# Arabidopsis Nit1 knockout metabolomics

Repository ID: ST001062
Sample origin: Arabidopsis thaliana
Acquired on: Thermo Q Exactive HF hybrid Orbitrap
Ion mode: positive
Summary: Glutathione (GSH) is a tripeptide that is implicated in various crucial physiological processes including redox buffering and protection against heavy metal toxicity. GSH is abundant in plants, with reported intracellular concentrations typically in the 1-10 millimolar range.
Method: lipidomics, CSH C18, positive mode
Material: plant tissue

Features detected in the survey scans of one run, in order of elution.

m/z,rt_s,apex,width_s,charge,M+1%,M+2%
813.514,212,2.0e6,2,1,56,-
368.426,212,2.0e6,2,1,29,-
403.771,212,1.3e6,6,2,50,-
807.538,212,1.2e6,8,-,-,-
206.090,212,7.0e5,35,-,-,-
301.141,212,2.9e6,3,1,16,-
413.267,212,2.1e6,3,1,26,-
780.482,212,6.8e5,2,-,-,-
728.487,212,5.6e5,3,1,35,-
479.374,213,9.1e5,2,1,37,-
884.602,213,2.0e6,3,1,59,16
187.624,213,1.4e6,3,-,-,-
770.534,213,1.0e6,2,1,47,-
187.629,213,9.0e5,2,-,-,-
409.379,213,7.6e5,2,-,-,-
187.874,213,6.6e5,2,-,-,-
420.774,214,5.0e5,3,2,54,-
231.642,214,1.4e6,2,-,-,-
335.258,214,1.0e6,2,1,22,-
567.442,214,7.1e5,3,-,-,-
685.443,214,6.3e5,2,-,-,-
954.616,215,1.5e6,2,1,59,22
947.514,215,9.7e5,3,1,50,32
307.227,215,9.0e5,2,1,13,-
231.649,215,8.9e5,2,-,-,-
216.095,215,8.8e5,39,-,-,-
828.539,215,8.6e5,2,1,44,-
816.540,215,7.8e5,3,-,-,-
231.893,215,7.5e5,2,-,-,-
200.074,215,7.4e5,34,-,-,-
817.543,215,7.1e5,2,-,-,-
782.534,215,6.1e5,4,-,-,-
232.881,215,5.8e5,3,-,-,-
783.537,215,5.0e5,3,-,-,-
141.001,215,4.0e6,30,-,-,-
364.358,215,1.2e6,2,1,29,-
494.384,215,1.1e6,3,1,38,-
408.773,215,9.7e5,4,2,55,-
800.545,215,9.2e5,3,1,36,-
788.546,215,5.2e5,2,-,-,-
427.358,215,2.0e6,2,1,32,-
830.592,216,2.0e6,2,1,46,-
812.505,216,1.6e6,2,1,56,17
131.163,216,1.1e6,16,-,-,-
324.217,216,3.4e6,6,1,20,-
413.267,216,2.5e6,4,1,24,-
473.319,216,2.4e6,2,1,31,-
790.560,216,2.0e6,6,1,46,14
324.327,216,7.9e5,2,-,-,-
280.264,216,7.4e5,2,-,-,-
191.071,216,5.4e5,3,-,-,-
794.534,216,5.3e5,3,-,-,-
395.368,217,2.9e6,2,1,28,-
301.141,217,2.9e6,5,1,17,-
665.401,217,5.5e5,2,1,36,-
774.566,217,3.4e6,3,1,50,11
784.514,217,3.1e6,2,1,45,10
592.458,217,2.5e6,2,1,40,-
789.470,217,1.6e6,2,1,50,11
595.473,217,1.6e6,3,1,48,-
1171.838,217,1.5e6,2,1,89,35
796.547,217,7.6e5,2,1,55,-
567.421,217,6.1e5,3,-,-,-
845.503,217,5.9e5,2,-,-,-
351.269,218,3.3e6,2,1,27,-
806.508,218,2.9e6,2,1,50,13
842.555,218,2.2e6,3,1,46,13
694.503,218,1.0e6,2,1,43,-
463.379,218,7.0e5,2,-,-,-
826.597,218,2.4e6,5,1,55,14
708.461,218,2.2e6,2,1,46,15
163.133,218,1.6e6,31,-,-,-
430.805,218,1.2e6,4,2,56,-
811.465,218,8.8e5,2,1,41,16
900.595,218,5.9e5,4,1,41,12
730.443,218,5.4e5,2,1,43,-
422.807,219,7.9e5,4,2,58,-
732.482,219,5.7e5,3,1,32,-
762.517,219,3.9e6,3,1,50,-
822.514,220,1.4e6,3,1,47,-
805.488,220,7.8e5,2,-,-,-
772.550,220,3.6e6,3,1,43,-
545.458,220,2.3e6,2,1,37,-
827.470,220,1.2e6,2,1,50,-
479.374,220,6.9e5,3,-,-,-
794.534,220,6.3e5,4,1,50,-
398.375,220,5.2e5,3,-,-,-
383.400,220,3.6e6,3,1,25,-
321.316,220,1.2e6,2,1,20,-
355.369,220,1.0e6,2,1,30,-
688.493,220,7.3e5,3,1,47,-
788.545,221,5.0e6,2,1,53,-
697.660,221,2.7e6,2,1,45,-
776.524,221,2.2e6,3,1,63,-
832.527,221,1.9e6,3,1,59,-
571.437,221,1.9e6,2,1,32,-
382.380,221,1.5e6,3,1,23,-
950.637,221,1.4e6,3,1,63,14
848.531,221,1.3e6,2,1,46,-
810.525,221,8.5e5,3,1,48,-
770.534,221,7.6e5,3,1,56,-
476.329,221,6.0e5,2,-,-,-
820.550,221,3.6e6,2,1,56,17
774.565,221,3.3e6,2,1,52,14
410.779,221,2.1e6,3,2,56,-
236.168,221,2.1e6,29,1,13,-
957.556,221,2.0e6,3,1,57,21
800.545,221,1.5e6,2,1,50,17
571.473,221,1.2e6,3,1,36,-
131.163,221,1.0e6,4,-,-,-
156.113,221,9.9e5,105,-,-,-
853.485,221,6.8e5,2,1,54,-
791.529,222,5.3e6,2,1,52,15
761.498,222,5.0e6,3,1,43,-
425.802,222,3.7e6,4,2,52,-
589.484,222,1.8e6,2,1,46,-
395.368,222,1.6e6,3,1,34,-
952.600,222,1.2e6,2,-,-,-
714.508,222,1.1e6,3,1,51,-
890.590,222,1.0e6,3,1,52,-
806.534,222,9.0e5,5,1,46,-
787.578,222,8.9e5,2,-,-,-
796.547,222,8.7e5,2,1,38,-
782.535,222,6.2e5,5,1,48,-
840.540,222,5.6e5,4,1,53,-
783.480,222,2.2e6,3,1,42,-
778.523,222,1.9e6,3,1,40,-
798.565,222,1.1e6,4,1,51,-
906.585,222,6.0e5,2,-,-,-
805.460,222,5.7e5,2,-,-,-
786.506,223,1.6e6,2,1,64,-
435.347,223,1.2e6,2,-,-,-
758.498,223,1.1e6,3,1,38,9
769.486,223,1.1e6,2,1,50,-
793.488,223,8.3e5,2,-,-,-
824.543,223,6.3e5,3,1,54,-
301.141,223,2.5e6,3,1,17,-
409.781,223,2.4e6,3,2,54,-
401.784,223,2.3e6,3,2,51,-
451.355,223,1.3e6,2,-,-,-
510.357,223,6.2e5,2,-,-,-
945.556,224,4.1e6,2,1,58,18
130.065,224,1.5e6,2,1,9,-
492.406,224,1.4e6,2,1,40,-
475.379,224,1.1e6,3,1,45,-
940.601,224,3.4e6,3,1,51,18
863.497,224,2.3e6,3,1,53,17
214.080,224,1.4e6,19,-,-,-
214.078,224,1.3e6,38,-,-,-
505.401,224,1.0e6,3,1,26,-
159.031,224,7.4e5,22,-,-,-
885.478,224,6.1e5,2,1,52,-
214.106,224,5.1e5,11,-,-,-
214.102,224,1.3e6,38,-,-,-
160.023,224,5.4e5,11,-,-,-
730.504,225,1.2e6,2,1,47,-
857.519,225,3.3e6,3,-,-,-
816.539,225,8.5e5,5,1,53,-
533.414,225,5.1e5,4,-,-,-
762.514,226,4.1e6,4,1,45,-
772.550,226,2.1e6,2,1,46,-
879.502,226,1.8e6,3,1,57,-
404.374,226,1.6e6,2,1,27,-
726.508,226,1.4e6,4,1,45,5
389.135,226,1.3e6,3,1,22,-
387.348,226,1.3e6,2,-,-,-
860.602,226,9.5e5,4,1,65,-
567.421,226,8.6e5,4,-,-,-
613.427,226,7.2e5,4,1,50,-
667.433,226,7.1e5,3,1,45,-
767.471,226,3.1e6,3,1,49,-
409.330,226,1.3e6,2,1,29,-
784.512,226,1.2e6,3,1,54,17
595.473,226,6.9e5,3,1,40,-
714.508,226,5.8e5,5,1,51,-
337.274,227,9.9e5,3,1,25,-
306.280,227,8.2e5,3,-,-,-
408.773,227,5.9e5,5,2,43,-
383.368,227,5.1e6,3,1,33,5
808.550,227,4.9e6,4,1,50,19
580.458,227,4.6e6,3,1,35,9
585.412,227,3.3e6,3,1,39,10
404.779,227,2.2e6,4,2,56,-
820.522,227,9.5e5,2,1,49,20
1147.838,227,9.3e5,2,1,76,25
366.264,227,8.5e5,25,-,-,-
734.499,227,6.2e5,3,1,33,-
559.437,228,3.5e6,2,1,40,7
766.549,228,1.8e6,3,1,46,14
759.445,228,8.1e5,3,1,56,-
307.227,228,5.6e5,2,-,-,-
475.431,228,5.6e5,5,1,42,-
796.551,228,5.4e5,3,1,48,-
545.457,228,5.3e5,3,1,40,-
604.400,228,7.1e5,2,1,34,-
312.327,228,5.9e5,2,-,-,-
559.472,228,5.7e5,3,-,-,-
836.529,228,5.2e5,2,1,77,-
782.498,229,2.0e6,3,1,42,-
413.267,229,1.1e6,5,1,32,-
770.534,229,8.8e5,3,1,53,-
715.432,229,7.7e5,3,1,47,-
710.477,229,3.1e6,5,1,46,13
464.374,229,3.1e6,5,1,35,6
441.298,229,2.6e6,3,1,30,-
597.414,229,1.1e6,2,1,39,-
506.421,229,1.0e6,7,1,34,-
800.581,229,7.2e5,4,1,63,-
632.395,229,6.1e5,2,1,35,-
804.539,229,5.6e5,5,1,57,-
242.121,229,5.4e5,35,-,-,-
188.127,230,1.1e6,3,-,-,-
592.458,230,9.5e5,2,1,41,-
884.556,230,9.3e5,2,1,46,-
188.133,230,6.7e5,3,-,-,-
395.368,230,6.5e5,2,1,31,-
816.577,230,9.1e5,3,-,-,-
956.632,230,6.5e5,2,1,60,-
949.529,230,5.6e5,2,-,-,-
493.441,231,6.7e5,3,-,-,-
219.048,231,6.1e5,24,-,-,-
826.597,232,2.6e6,2,1,55,-
791.541,232,3.6e6,3,-,-,-
834.613,232,2.0e6,3,-,-,-
764.151,232,3.3e6,2,1,45,-
337.274,232,1.8e6,3,-,-,-
353.269,232,1.8e6,2,-,-,-
776.027,232,1.5e6,2,-,-,-
753.290,232,1.4e6,2,-,-,-
461.327,232,1.3e6,2,-,-,-
146.360,233,4.0e6,3,-,-,-
233.190,233,3.9e6,3,-,-,-
146.364,233,3.2e6,3,-,-,-
475.342,233,2.0e6,2,-,-,-
309.243,233,1.9e6,3,-,-,-
146.611,233,1.8e6,2,-,-,-
146.614,233,1.2e6,2,-,-,-
501.358,233,7.1e5,2,-,-,-
191.882,233,7.0e5,2,-,-,-
333.243,233,2.9e6,3,-,-,-
602.478,233,2.5e6,2,-,-,-
304.214,233,2.2e6,4,-,-,-
215.180,233,9.1e5,3,-,-,-
489.358,233,8.1e5,2,-,-,-
305.211,234,2.4e6,2,-,-,-
469.280,234,2.3e6,2,-,-,-
128.062,234,2.1e6,2,-,-,-
515.374,234,1.6e6,3,-,-,-
261.222,234,7.6e5,2,-,-,-
304.208,234,2.0e6,6,-,-,-
184.074,235,2.4e6,3,-,-,-
238.900,236,5.0e6,3,-,-,-
596.476,236,2.0e6,2,-,-,-
153.368,236,8.5e5,2,-,-,-
153.372,236,5.4e5,3,-,-,-
826.596,237,4.3e6,3,1,49,-
238.908,237,2.9e6,3,-,-,-
710.477,237,2.5e6,4,-,-,-
775.537,237,2.3e6,3,1,62,-
413.802,237,1.4e6,3,2,49,-
982.646,238,1.5e6,2,-,-,-
822.566,238,3.3e6,3,1,48,-
411.786,238,2.0e6,2,2,45,-
591.499,238,1.8e6,2,-,-,-
208.631,238,1.5e6,2,-,-,-
793.567,238,1.5e6,2,-,-,-
208.638,238,9.3e5,2,-,-,-
786.558,238,8.7e5,2,-,-,-
208.882,238,6.6e5,2,-,-,-
839.495,238,6.3e5,2,-,-,-
792.527,239,8.3e5,2,1,75,-
445.368,239,1.2e6,2,-,-,-
467.353,239,5.1e5,2,-,-,-
190.125,239,4.3e6,3,2,12,-
787.523,239,1.4e6,4,-,-,-
415.225,239,1.4e6,3,1,18,-
311.259,239,9.5e5,3,-,-,-
143.120,239,7.3e5,3,-,-,-
185.873,239,6.8e5,2,-,-,-
489.262,239,6.4e5,2,-,-,-
447.252,239,5.1e5,3,-,-,-
190.130,240,2.9e6,3,-,-,-
142.865,240,2.8e6,3,-,-,-
190.376,240,1.8e6,3,-,-,-
142.869,240,1.8e6,2,-,-,-
190.381,240,1.3e6,3,-,-,-
143.116,240,1.1e6,3,-,-,-
465.262,240,9.4e5,3,-,-,-
185.868,240,9.2e5,3,-,-,-
830.592,240,8.6e5,3,-,-,-
304.209,240,6.9e5,2,-,-,-
765.472,240,3.0e6,5,1,51,-
810.563,240,5.0e5,2,-,-,-
424.794,241,4.8e6,3,2,58,-
236.074,241,8.4e5,15,-,-,-
429.373,241,6.0e5,2,-,-,-
160.023,241,5.7e5,3,-,-,-
366.374,241,3.5e6,2,1,29,-
764.018,241,3.0e6,2,1,38,-
341.306,241,1.2e6,5,1,36,-
143.369,241,7.2e5,2,-,-,-
212.632,241,7.1e5,2,-,-,-
143.373,241,5.5e5,3,-,-,-
602.479,241,5.4e5,9,-,-,-
767.477,241,5.0e5,4,-,-,-
860.558,242,4.7e6,4,1,51,17
772.549,242,3.5e6,2,1,42,14
450.431,242,1.4e6,2,1,27,-
184.120,242,1.4e6,2,-,-,-
714.516,242,1.2e6,3,1,42,-
184.125,242,8.9e5,2,-,-,-
537.416,242,8.9e5,4,1,36,-
338.342,242,8.8e5,6,-,-,-
184.371,242,6.0e5,2,-,-,-
750.508,242,3.4e6,2,1,45,-
942.617,242,2.8e6,2,1,57,25
433.332,242,1.3e6,7,-,-,-
806.538,242,1.0e6,3,-,-,-
907.522,242,5.4e5,2,-,-,-
816.540,242,5.1e5,2,1,32,-
876.561,243,4.3e6,2,1,42,18
599.504,243,3.5e6,3,1,43,-
859.535,243,1.6e6,2,-,-,-
855.501,243,1.6e6,3,1,45,-
156.113,243,7.5e5,11,-,-,-
854.629,243,7.0e5,3,-,-,-
824.542,243,6.9e5,2,1,49,-
947.572,243,6.8e5,2,1,58,-
802.596,243,9.1e5,2,1,63,-
182.128,243,5.7e5,2,-,-,-
904.601,243,5.3e6,3,1,51,17
820.552,243,2.9e6,6,1,52,-
806.581,243,1.3e6,2,1,51,-
781.555,243,6.7e5,4,-,-,-
478.390,243,5.0e5,10,1,44,-
909.557,244,4.4e6,3,1,53,15
599.469,244,1.5e6,2,1,46,-
214.078,244,1.3e6,15,-,-,-
216.095,244,1.0e6,12,-,-,-
217.089,244,8.7e5,16,-,-,-
219.048,244,7.1e5,9,-,-,-
159.031,244,6.7e5,9,-,-,-
205.086,245,4.6e6,16,-,-,-
160.076,245,1.4e6,3,-,-,-
410.779,245,1.2e6,4,2,72,-
214.102,245,1.1e6,13,-,-,-
381.316,245,5.8e5,2,-,-,-
769.487,245,3.7e6,6,1,45,-
959.572,245,1.7e6,6,1,66,24
194.154,245,1.6e6,18,-,-,-
163.133,245,1.6e6,16,-,-,-
622.445,245,6.7e5,3,1,36,-
816.576,245,6.3e5,3,1,44,-
233.113,245,5.3e5,6,-,-,-
780.481,246,1.8e6,3,1,42,10
236.168,246,1.5e6,15,-,-,-
722.534,246,1.3e6,2,1,52,-
366.264,246,8.8e5,11,1,24,-
752.532,246,8.0e5,2,1,65,-
436.343,246,7.9e5,8,-,-,-
427.394,246,7.6e5,2,1,31,-
757.488,246,7.0e5,2,-,-,-
800.581,246,6.4e5,3,1,60,-
561.452,246,3.1e6,3,1,32,-
768.564,246,3.1e6,3,1,49,12
761.462,246,7.7e5,2,1,49,16
200.074,246,6.7e5,15,-,-,-
597.489,246,6.6e5,8,-,-,-
838.549,246,6.0e5,4,1,49,-
561.488,246,5.3e5,4,1,37,-
403.771,247,3.8e6,3,2,49,-
806.534,247,3.5e6,3,1,49,-
301.141,247,1.7e6,6,1,18,-
214.080,247,1.4e6,8,-,-,-
187.058,247,5.3e5,9,-,-,-
324.217,247,3.0e6,8,1,20,-
792.557,247,2.9e6,4,-,-,-
717.448,247,1.0e6,4,1,54,14
300.145,247,9.0e5,13,-,-,-
242.121,247,6.0e5,9,-,-,-
776.521,248,3.4e6,3,1,51,-
750.506,248,1.7e6,2,1,46,16
795.504,248,1.5e6,4,1,48,-
724.492,248,1.3e6,3,1,45,-
772.548,248,6.3e5,5,-,-,-
973.586,248,7.0e5,2,1,80,-
159.011,248,5.6e5,10,-,-,-
802.595,248,5.3e5,2,-,-,-
776.233,249,3.6e6,2,1,72,58
909.555,249,2.0e6,3,1,55,15
968.632,249,8.6e5,2,1,48,-
521.457,249,7.8e5,3,1,37,-
206.090,249,7.1e5,11,-,-,-
893.590,249,7.0e5,2,1,70,-
182.128,249,6.6e5,2,-,-,-
350.255,249,5.3e5,8,1,15,-
738.530,249,5.0e5,3,-,-,-
904.600,249,4.1e6,3,1,50,16
767.485,249,4.1e6,4,1,47,-
188.631,249,1.9e6,4,-,-,-
